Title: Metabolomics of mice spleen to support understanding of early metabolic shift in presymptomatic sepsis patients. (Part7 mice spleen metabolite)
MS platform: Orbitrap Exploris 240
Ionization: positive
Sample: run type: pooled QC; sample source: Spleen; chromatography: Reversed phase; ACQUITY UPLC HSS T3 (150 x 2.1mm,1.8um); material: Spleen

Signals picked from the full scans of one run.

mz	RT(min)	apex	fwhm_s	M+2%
430.241	4.47	5.5e5	2	-
655.331	4.47	4.8e5	3	-
716.460	4.47	3.5e5	2	-
204.087	4.48	1.6e6	3	-
236.113	4.48	1.2e6	3	-
186.076	4.48	5.8e5	3	-
222.656	4.48	4.4e5	3	-
258.108	4.48	3.9e5	3	-
258.095	4.48	3.6e5	2	-
637.164	4.48	3.3e5	3	-
637.288	4.48	2.9e5	2	-
637.038	4.48	2.9e5	3	-
404.251	4.49	1.6e6	3	-
389.240	4.49	5.6e5	2	-
675.424	4.49	5.4e5	3	-
562.855	4.49	4.2e5	4	-
675.224	4.49	4.1e5	3	-
563.022	4.49	3.8e5	3	-
457.277	4.49	2.9e5	4	-
604.373	4.49	2.9e5	3	-
260.197	4.50	9.1e5	3	-
337.713	4.50	7.8e5	3	-
356.193	4.50	7.7e5	3	-
152.057	4.50	5.6e5	3	-
186.124	4.50	4.8e5	3	-
307.083	4.51	2.7e6	3	-
213.123	4.51	2.0e6	19	-
613.160	4.51	1.2e6	3	-
331.234	4.51	8.8e5	3	-
444.921	4.51	5.4e5	2	-
430.259	4.51	5.1e5	3	-
645.637	4.51	3.1e5	4	-
478.604	4.52	2.0e6	2	-
249.108	4.52	1.4e6	3	-
274.187	4.52	8.9e5	3	-
355.544	4.52	7.6e5	2	-
717.402	4.52	6.1e5	2	-
289.151	4.52	5.5e5	3	-
282.120	4.54	2.2e6	3	-
213.134	4.54	8.8e5	3	-
707.909	4.54	4.5e5	3	-
708.182	4.54	3.1e5	3	-
458.236	4.55	2.6e6	4	-
649.000	4.55	9.2e5	3	-
649.084	4.55	8.8e5	4	-
375.223	4.55	7.3e5	3	-
708.091	4.55	6.9e5	3	-
389.240	4.55	6.2e5	3	-
649.168	4.55	5.6e5	4	-
708.000	4.55	4.8e5	4	-
648.917	4.55	4.8e5	4	-
659.756	4.55	4.7e5	3	-
609.161	4.55	4.6e5	3	-
708.274	4.55	3.7e5	3	-
638.409	4.55	3.3e5	7	-
599.233	4.55	3.1e5	3	-
707.819	4.55	3.1e5	3	-
719.733	4.55	2.8e5	3	-
288.155	4.56	1.9e6	6	-
480.285	4.56	7.5e5	3	-
659.673	4.56	5.3e5	3	-
609.083	4.56	3.9e5	3	-
305.186	4.56	3.6e5	3	-
599.155	4.56	3.5e5	3	-
659.838	4.56	3.3e5	3	-
719.642	4.56	2.8e5	3	-
468.601	4.57	2.2e6	2	-
208.653	4.57	1.4e6	3	-
290.171	4.57	9.3e5	3	-
416.298	4.57	7.8e5	3	-
244.129	4.57	7.5e5	3	-
245.113	4.57	6.6e5	3	-
200.139	4.57	5.8e5	2	-
675.416	4.57	5.2e5	3	-
562.848	4.57	4.7e5	3	-
675.216	4.57	4.7e5	4	-
563.015	4.57	4.3e5	3	-
319.161	4.57	4.1e5	3	-
627.735	4.57	3.7e5	4	-
843.768	4.57	2.9e5	4	-
252.965	4.57	2.9e5	3	-
619.625	4.58	4.3e5	3	-
675.619	4.58	3.7e5	3	-
702.398	4.58	3.5e5	3	-
684.620	4.58	3.2e5	3	-
334.701	4.58	3.1e5	3	-
844.020	4.58	3.0e5	3	-
310.140	4.59	2.0e6	3	-
229.118	4.59	1.8e6	3	-
290.135	4.59	1.3e6	3	-
143.081	4.59	9.8e5	3	-
272.124	4.59	7.2e5	3	-
407.686	4.59	6.7e5	2	-
619.876	4.59	5.9e5	3	-
115.087	4.59	3.9e5	3	-
657.651	4.59	2.9e5	3	-
147.076	4.59	2.8e5	3	-
408.190	4.60	2.3e6	3	-
283.129	4.60	2.1e6	3	-
297.108	4.60	1.6e6	3	-
346.172	4.60	1.3e6	3	-
197.090	4.60	1.2e6	3	-
249.108	4.60	7.7e5	3	-
368.154	4.60	6.2e5	3	-
347.229	4.60	5.3e5	3	-
215.139	4.60	4.9e5	3	-
284.122	4.60	4.6e5	3	-
282.143	4.60	4.6e5	3	-
648.632	4.60	4.5e5	3	-
648.883	4.60	4.4e5	5	-
374.240	4.60	4.1e5	3	-
407.250	4.60	3.3e5	3	-
392.221	4.60	2.9e5	3	-
573.140	4.60	2.9e5	2	-
648.382	4.60	2.8e5	3	-
245.077	4.61	3.0e6	3	-
86.096	4.61	1.6e6	3	-
388.255	4.61	1.3e6	3	-
340.198	4.61	8.3e5	5	-
461.272	4.61	5.9e5	3	-
666.690	4.61	5.6e5	3	-
468.220	4.61	4.4e5	3	-
255.132	4.61	4.3e5	3	-
114.038	4.61	3.9e5	2	-
345.002	4.61	3.8e5	3	-
649.597	4.61	3.3e5	4	-
649.799	4.61	3.0e5	3	-
150.058	4.62	1.2e6	3	-
112.051	4.62	1.1e6	3	-
338.075	4.62	8.7e5	3	-
540.986	4.62	6.9e5	3	-
241.080	4.62	5.3e5	2	-
402.246	4.62	3.4e5	2	-
683.165	4.62	2.9e5	3	-
277.103	4.63	1.7e6	3	-
90.055	4.63	1.2e6	3	-
222.656	4.63	9.7e5	3	-
219.098	4.63	6.6e5	3	-
259.092	4.63	5.7e5	3	-
546.324	4.63	4.8e5	3	-
130.050	4.63	4.0e5	3	-
258.174	4.63	3.5e5	4	-
258.108	4.63	3.0e5	3	-
332.076	4.64	2.1e6	3	-
331.234	4.64	8.2e5	3	-
292.151	4.64	6.3e5	3	-
267.145	4.64	3.5e5	3	-
215.103	4.66	2.7e6	3	-
296.172	4.66	9.2e5	3	-
629.996	4.66	6.9e5	3	-
286.187	4.66	5.8e5	3	-
630.196	4.66	5.6e5	3	-
261.090	4.66	5.6e5	3	-
787.243	4.66	4.1e5	3	-
564.665	4.66	4.1e5	3	-
787.493	4.66	3.6e5	3	-
630.397	4.66	3.5e5	4	-
629.794	4.66	3.0e5	3	-
506.955	4.67	1.6e6	3	-
373.256	4.67	1.1e6	3	-
248.653	4.67	4.4e5	3	-
624.394	4.68	1.9e6	3	-
759.929	4.68	6.7e5	3	-
375.235	4.68	4.2e5	3	-
667.408	4.68	3.7e5	3	-
697.789	4.68	3.5e5	4	-
667.207	4.68	2.8e5	3	-
235.129	4.69	2.1e6	3	-
327.682	4.69	6.8e5	2	-
697.956	4.69	5.8e5	3	-
598.392	4.69	4.0e5	3	-
598.249	4.69	3.5e5	3	-
837.347	4.69	2.9e5	3	-
598.535	4.69	2.8e5	3	-
335.177	4.70	1.8e6	2	-
265.085	4.70	1.3e6	3	-
767.908	4.70	1.1e6	3	-
204.087	4.70	6.4e5	3	-
604.377	4.70	5.2e5	3	-
592.972	4.70	4.8e5	3	-
593.173	4.70	4.6e5	3	-
317.182	4.70	4.0e5	3	-
740.964	4.70	3.9e5	5	-
741.214	4.70	3.7e5	3	-
236.113	4.70	3.5e5	3	-
755.218	4.70	3.3e5	3	-
604.578	4.70	3.1e5	3	-
669.347	4.70	2.9e5	3	-
265.687	4.71	1.0e6	3	-
222.656	4.71	8.6e5	3	-
406.220	4.71	8.6e5	3	-
344.062	4.71	8.5e5	3	-
303.166	4.71	7.0e5	3	-
203.613	4.71	3.4e5	3	-
371.745	4.71	3.2e5	3	-
795.447	4.72	2.4e6	3	-
568.976	4.72	1.1e6	3	-
359.240	4.72	7.6e5	3	-
559.320	4.72	6.8e5	3	-
347.229	4.72	4.8e5	3	-
124.052	4.72	4.1e5	3	-
398.478	4.72	4.1e5	3	-
548.943	4.72	3.4e5	3	-
641.966	4.72	2.9e5	5	-
695.824	4.73	1.2e6	3	-
706.265	4.73	1.2e6	3	-
706.466	4.73	1.1e6	3	-
695.623	4.73	1.0e6	3	-
706.366	4.73	9.7e5	3	-
579.854	4.73	9.3e5	3	-
642.151	4.73	9.0e5	3	-
580.021	4.73	8.6e5	3	-
642.242	4.73	8.3e5	4	-
642.058	4.73	7.8e5	3	-
696.025	4.73	6.9e5	3	-
719.071	4.73	6.3e5	3	-
695.423	4.73	6.1e5	3	-
706.064	4.73	6.0e5	3	-
642.424	4.73	5.8e5	3	-
869.528	4.73	5.7e5	3	-
643.823	4.73	4.8e5	3	-
706.164	4.73	4.8e5	4	-
715.025	4.73	4.7e5	5	-
90.055	4.73	4.6e5	3	-
784.627	4.73	4.5e5	4	-
718.972	4.73	4.5e5	3	-
653.974	4.73	4.2e5	5	-
643.520	4.73	4.1e5	3	-
784.738	4.73	4.0e5	4	-
185.165	4.73	3.7e5	3	-
696.225	4.73	3.6e5	3	-
735.984	4.73	3.2e5	3	-
203.103	4.73	3.1e5	3	-
869.026	4.73	3.0e5	3	-
706.766	4.73	2.9e5	3	-
251.106	4.74	2.3e6	3	-
726.222	4.74	1.3e6	3	-
645.531	4.74	1.2e6	3	-
726.097	4.74	1.1e6	3	-
725.972	4.74	9.2e5	3	-
245.113	4.74	8.9e5	3	-
726.348	4.74	8.7e5	3	-
829.968	4.74	8.3e5	3	-
652.583	4.74	7.8e5	3	-
829.825	4.74	7.3e5	3	-
653.884	4.74	6.9e5	3	-
263.124	4.74	6.7e5	3	-
719.272	4.74	6.7e5	3	-
645.420	4.74	6.6e5	4	-
645.866	4.74	6.3e5	3	-
416.262	4.74	6.1e5	3	-
829.681	4.74	5.6e5	3	-
719.172	4.74	5.5e5	3	-
715.247	4.74	5.3e5	3	-
869.278	4.74	5.0e5	3	-
652.783	4.74	4.9e5	3	-
652.983	4.74	4.8e5	3	-
581.180	4.74	4.7e5	3	-
715.135	4.74	4.7e5	4	-
642.333	4.74	4.7e5	4	-
653.701	4.74	4.7e5	3	-
311.623	4.74	4.6e5	3	-
719.371	4.74	4.1e5	3	-
643.723	4.74	4.1e5	3	-
643.622	4.74	3.8e5	3	-
652.382	4.74	3.7e5	3	-
581.079	4.74	3.6e5	2	-
272.160	4.74	3.5e5	3	-
829.538	4.74	3.4e5	3	-
729.363	4.74	3.3e5	3	-
804.403	4.74	3.2e5	3	-
967.960	4.74	3.2e5	3	-
693.557	4.74	3.1e5	4	-
784.516	4.74	3.1e5	4	-
785.072	4.74	2.8e5	3	-
86.096	4.76	1.8e6	3	-
645.643	4.76	1.4e6	3	-
343.209	4.76	9.3e5	3	-
645.978	4.76	5.8e5	3	-
255.132	4.76	5.2e5	2	-
653.793	4.76	5.0e5	3	-
811.727	4.76	3.9e5	3	-
654.066	4.76	3.5e5	4	-
643.923	4.76	3.4e5	4	-
717.468	4.76	3.3e5	4	-
581.380	4.76	2.9e5	3	-
424.217	4.77	7.9e5	2	-
487.251	4.78	9.7e5	3	-
286.187	4.79	1.1e6	3	-
208.653	4.79	3.8e5	3	-
166.072	4.79	3.3e5	2	-
303.145	4.80	2.7e6	3	-
238.124	4.80	8.5e5	3	-
253.068	4.80	8.3e5	3	-
127.050	4.80	5.8e5	3	-
473.272	4.80	5.4e5	2	-
323.064	4.80	5.3e5	3	-
475.242	4.80	5.1e5	3	-
225.087	4.80	3.8e5	3	-
398.203	4.81	2.9e6	3	-
544.315	4.81	2.8e6	3	-
488.265	4.81	2.6e6	3	-
363.212	4.81	8.1e5	3	-
319.866	4.81	5.1e5	3	-
339.059	4.81	4.8e5	2	-
344.721	4.81	4.1e5	3	-
242.114	4.82	2.6e6	3	-
290.135	4.82	1.8e6	3	-
288.203	4.82	1.7e6	3	-
417.222	4.82	1.2e6	3	-
485.326	4.82	6.6e5	3	-
407.207	4.82	6.5e5	3	-
264.095	4.82	5.8e5	3	-
127.070	4.82	5.5e5	3	-
229.155	4.82	4.6e5	3	-
359.723	4.82	4.6e5	3	-
273.108	4.82	3.3e5	3	-
281.640	4.82	3.2e5	3	-
272.124	4.82	3.2e5	3	-
327.166	4.82	2.9e5	3	-
258.145	4.83	6.1e5	3	-
662.662	4.83	3.8e5	3	-
315.194	4.83	3.6e5	3	-
662.912	4.83	3.1e5	3	-
246.145	4.83	3.0e5	4	-
384.188	4.85	1.6e6	3	-
400.231	4.85	3.6e5	3	-
301.205	4.86	1.5e6	3	-
311.124	4.86	1.3e6	3	-
318.177	4.86	1.1e6	2	-
416.262	4.86	1.0e6	3	-
261.090	4.86	6.5e5	4	-
279.101	4.86	6.5e5	4	-
315.646	4.86	5.4e5	2	-
255.095	4.86	3.7e5	3	-
183.076	4.86	3.6e5	3	-
222.656	4.87	9.6e5	3	-
359.265	4.87	8.9e5	3	-
252.159	4.87	7.9e5	7	-
104.071	4.87	5.9e5	4	-
317.159	4.87	4.4e5	3	-
409.245	4.87	3.6e5	3	-
400.753	4.87	3.4e5	2	-
341.709	4.87	3.4e5	3	-
656.540	4.87	3.4e5	3	-
237.163	4.87	3.1e5	3	-
306.166	4.88	2.0e6	3	-
445.733	4.88	1.5e6	3	-
345.213	4.88	1.1e6	3	-
477.249	4.88	9.4e5	3	-
732.379	4.88	9.2e5	3	-
517.160	4.88	8.4e5	3	-
260.160	4.88	4.7e5	3	-
187.108	4.88	4.6e5	3	-
74.060	4.88	3.8e5	21	-
275.125	4.88	3.3e5	3	-
227.100	4.88	3.1e5	3	-
288.155	4.88	3.0e5	3	-
270.145	4.88	2.9e5	2	-
424.207	4.89	9.0e5	3	-
375.235	4.89	7.1e5	3	-
604.896	4.89	6.1e5	3	-
335.188	4.89	5.4e5	3	-
403.599	4.89	4.7e5	3	-
440.225	4.89	3.8e5	3	-
400.255	4.89	3.3e5	4	-
603.262	4.90	9.2e5	3	-
431.261	4.90	7.1e5	3	-
331.198	4.90	6.9e5	3	-
317.182	4.90	3.1e5	3	-
384.711	4.91	2.1e6	3	-
349.185	4.91	1.2e6	3	-
495.273	4.91	8.8e5	3	-
304.187	4.91	3.9e5	3	-
345.225	4.91	3.1e5	3	-
259.161	4.92	3.0e6	3	-
359.240	4.92	2.3e6	3	-
244.129	4.92	1.2e6	5	-
401.731	4.92	9.8e5	3	-
802.456	4.92	9.3e5	3	-
415.197	4.92	9.1e5	3	-
401.982	4.92	8.7e5	3	-
639.358	4.92	7.4e5	3	-
404.175	4.92	5.7e5	2	-
426.246	4.92	3.0e5	4	-
317.218	4.94	2.0e6	3	-
234.650	4.94	1.1e6	3	-
468.293	4.94	7.3e5	3	-
613.971	4.94	7.1e5	3	-
113.035	4.94	6.2e5	3	-
251.064	4.94	5.8e5	3	-
476.278	4.94	5.6e5	6	-
733.107	4.94	4.1e5	3	-
272.682	4.94	4.0e5	3	-
154.050	4.94	3.8e5	3	-
733.275	4.94	3.5e5	3	-
766.962	4.94	3.4e5	3	-
248.666	4.94	3.0e5	3	-
359.265	4.95	2.8e6	3	-
206.139	4.95	2.0e6	3	-
